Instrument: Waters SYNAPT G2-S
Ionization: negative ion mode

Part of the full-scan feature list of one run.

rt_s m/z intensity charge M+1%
831 138.0195 7.4e3 - -
831 352.0154 7.4e3 - -
831 416.8807 7.2e3 - -
831 522.9880 7.0e3 - -
831 198.0175 6.8e3 - -
831 600.9957 6.3e3 - -
831 414.9882 5.9e3 - -
831 308.1984 5.4e3 - -
831 274.8867 4.9e3 - -
831 322.2109 4.5e3 - -
833 266.0036 3.7e4 - -
833 238.0086 1.9e4 - -
833 157.0110 1.3e4 - -
833 312.0088 1.2e4 - -
833 220.0202 9.7e3 - -
833 400.9075 9.3e3 - -
833 241.0511 9.0e3 - -
833 304.0773 8.4e3 - -
833 306.8248 7.2e3 - -
833 354.2109 7.2e3 - -
833 231.9858 5.6e3 - -
833 225.0566 5.4e3 - -
833 447.1426 4.9e3 - -
833 146.9865 4.5e3 - -
835 242.0300 1.6e4 - -
835 536.9942 8.2e3 - -
835 440.9796 6.5e3 - -
835 187.0439 4.4e3 - -
837 288.9913 3.3e4 - -
837 290.0639 1.3e4 - -
837 128.0355 6.1e3 - -
839 341.0010 5.4e4 - -
839 290.9746 2.4e4 - -
839 299.9181 2.2e4 - -
839 237.0355 1.8e4 - -
839 193.0354 1.7e4 - -
842 224.0024 1.4e5 - -
842 257.8553 3.0e4 - -
842 502.9807 2.1e4 - -
842 412.8576 2.1e4 - -
